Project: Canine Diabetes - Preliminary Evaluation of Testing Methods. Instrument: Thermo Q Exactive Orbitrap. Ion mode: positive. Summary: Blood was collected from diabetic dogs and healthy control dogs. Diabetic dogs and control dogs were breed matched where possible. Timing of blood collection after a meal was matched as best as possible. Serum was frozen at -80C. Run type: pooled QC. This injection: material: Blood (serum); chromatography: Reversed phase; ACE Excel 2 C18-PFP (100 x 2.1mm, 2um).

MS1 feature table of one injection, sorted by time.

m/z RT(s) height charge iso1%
115.0861 4 3.0e5 - -
116.5291 4 2.9e5 - -
126.0660 4 2.8e5 - -
139.9876 4 1.4e6 - -
226.0113 4 1.2e6 - -
81.0447 4 7.9e5 - -
101.5085 4 7.1e5 - -
140.9955 4 6.9e5 - -
143.9583 4 6.9e5 - -
100.0138 4 6.4e5 - -
242.2834 4 6.2e5 - -
254.9145 4 5.7e5 - -
113.5181 4 5.5e5 - -
87.0553 4 5.4e5 - -
78.9987 4 4.3e5 - -
97.0760 4 4.1e5 - -
166.0971 4 3.7e5 - -
120.0249 4 3.6e5 - -
125.0818 4 3.5e5 - -
133.0327 4 3.2e5 - -
103.0502 4 2.5e5 - -
145.9540 4 2.5e5 - -
114.0163 4 1.8e6 - -
138.9950 4 1.7e6 - -
130.5331 4 1.3e6 - -
100.0109 4 9.4e5 - -
132.0353 4 8.6e5 - -
148.4741 4 8.5e5 - -
102.5322 4 8.0e5 - -
91.0084 4 6.6e5 - -
133.5299 4 6.3e5 - -
228.0068 4 5.7e5 - -
105.0421 4 5.5e5 - -
92.5032 4 5.3e5 - -
205.0166 4 5.2e5 - -
91.0055 4 5.2e5 - -
153.9929 4 4.9e5 - -
119.5226 4 4.6e5 - -
70.9910 4 4.2e5 - -
118.0278 4 4.1e5 - -
105.5196 4 4.1e5 - -
77.0009 4 3.8e5 - -
185.9822 4 3.6e5 - -
142.9910 4 3.1e5 - -
223.0142 4 2.9e5 - -
147.9757 4 2.8e5 - -
328.9143 4 1.9e6 1 12
117.0277 4 1.6e6 - -
104.0302 4 1.5e6 - -
159.9688 4 1.4e6 - -
118.0861 4 1.4e6 - -
143.0393 4 1.3e6 - -
119.0252 4 1.3e6 - -
94.0451 4 1.2e6 - -
287.8877 4 1.1e6 - -
82.0221 4 1.0e6 - -
139.9628 4 9.4e5 - -
152.9945 4 5.9e5 - -
168.9873 4 5.5e5 - -
201.9903 4 5.3e5 - -
234.9558 4 5.3e5 - -
163.4906 4 5.1e5 - -
107.5173 4 4.7e5 - -
138.4949 4 4.6e5 - -
300.9198 4 4.2e5 - -
173.0298 4 4.2e5 - -
196.0165 4 4.0e5 - -
139.0177 4 3.4e5 - -
95.0436 4 3.4e5 - -
157.4794 4 3.2e5 - -
271.9157 4 3.2e5 - -
312.9416 4 3.0e5 - -
162.9978 4 1.6e6 - -
130.5214 4 9.8e5 - -
195.9930 4 8.5e5 - -
116.5240 4 8.1e5 - -
149.9877 4 4.9e5 - -
223.9877 4 4.3e5 - -
108.0229 4 2.9e5 - -
199.9872 5 2.0e6 - -
130.9662 5 1.4e6 - -
167.9982 5 4.8e5 - -
119.0135 5 3.8e5 - -
126.9718 5 3.0e5 - -
172.9767 5 2.9e5 - -
129.1271 7 3.4e5 - -
142.0861 7 2.4e5 - -
102.0629 7 4.3e5 - -
121.0647 8 2.6e5 - -
97.0648 9 7.8e5 - -
95.0855 9 6.3e5 - -
114.0913 9 3.1e5 - -
113.0960 9 1.5e6 1 8
127.1116 9 1.4e6 - -
99.0804 9 1.2e6 - -
157.1584 9 2.8e5 - -
71.0492 9 3.7e5 - -
74.0601 9 1.3e6 - -
83.0491 9 4.5e5 - -
112.0392 9 2.9e5 - -
125.0960 9 1.9e6 1 9
111.0804 9 1.7e6 1 8
85.0648 9 1.2e6 - -
81.0699 9 5.9e5 1 9
130.0862 9 3.7e5 - -
108.0444 9 2.6e5 - -
113.0596 10 2.0e6 - -
141.1271 10 7.5e5 - -
155.1427 10 4.5e5 - -
186.9559 10 3.4e5 - -
100.0756 10 3.1e5 - -
115.1115 10 2.6e5 - -
171.1739 10 2.5e5 - -
112.0756 10 2.6e5 - -
83.0855 10 4.8e5 - -
94.0054 10 3.3e5 - -
88.0757 10 9.2e5 - -
85.0284 10 6.9e5 - -
86.0600 10 4.4e5 - -
125.0597 11 6.8e5 - -
127.0752 11 1.8e6 - -
139.1116 11 1.1e6 - -
157.0857 11 7.5e5 - -
111.0439 11 5.7e5 - -
169.1220 11 4.9e5 - -
139.0752 11 7.2e5 - -
116.1068 11 3.6e5 - -
144.1097 11 3.2e5 - -
107.0491 11 2.7e5 - -
97.1012 11 2.7e5 - -
137.1323 11 2.5e5 - -
109.0648 11 2.5e5 - -
102.0549 11 4.5e5 - -
99.0441 11 1.2e6 - -
109.1011 11 1.0e6 1 11
114.0549 11 7.4e5 - -
89.0597 11 2.7e5 - -
117.0545 12 7.4e5 - -
128.0705 12 5.1e5 - -
176.9715 12 4.9e5 - -
155.0701 12 2.6e5 - -
100.0392 12 3.4e5 - -
123.0803 12 3.1e5 - -
153.1271 12 5.5e5 - -
167.1427 12 2.6e5 - -
157.1220 12 2.1e6 - -
123.1167 12 6.4e5 - -
131.0701 12 5.4e5 - -
103.0389 12 3.1e5 - -
169.1583 12 3.0e5 - -
183.1376 12 2.5e5 - -
153.0907 13 5.2e5 - -
145.0856 13 2.9e5 - -
141.0908 13 1.4e6 1 9
171.1376 13 1.2e6 - -
171.1012 13 4.8e5 - -
199.1688 13 4.3e5 - -
185.1168 13 2.8e5 - -
103.0753 13 2.6e5 - -
130.0078 13 2.8e5 - -
131.1065 13 2.7e5 - -
200.9952 14 7.9e5 - -
88.0393 14 3.6e5 - -
155.1064 15 8.3e5 1 10
185.1532 15 7.5e5 - -
117.0909 15 3.0e5 - -
143.0701 15 7.3e5 - -
102.0912 15 7.9e5 - -
115.0390 15 5.0e5 - -
119.0814 15 1.6e6 - -
145.1220 16 2.4e5 - -
127.0389 16 2.5e5 - -
129.0547 16 7.2e5 - -
167.1061 17 3.0e5 - -
177.9794 18 4.0e5 - -
123.0441 22 3.1e5 - -
120.0236 30 3.6e5 - -
122.0191 30 4.4e5 - -
150.0139 30 4.3e5 - -
139.9820 32 8.4e5 - -
116.9661 32 2.5e5 - -
136.9530 33 6.0e5 - -
203.2226 34 1.1e6 1 12
157.9736 34 2.8e5 - -
118.9425 34 8.7e5 - -
139.9631 34 4.5e5 - -
84.0375 35 3.4e5 - -
70.5142 36 4.1e5 - -
92.0426 36 3.2e5 - -
124.4999 36 2.4e5 - -
108.5363 36 1.7e6 - -
81.0143 36 5.8e5 - -
93.0153 36 5.8e5 - -
107.0073 36 2.5e5 - -
91.0243 36 8.9e5 - -
100.0291 36 5.3e5 - -
106.5388 36 3.6e5 - -
88.9525 36 2.7e5 - -
100.0327 36 1.8e6 - -
142.0346 36 7.7e5 - -
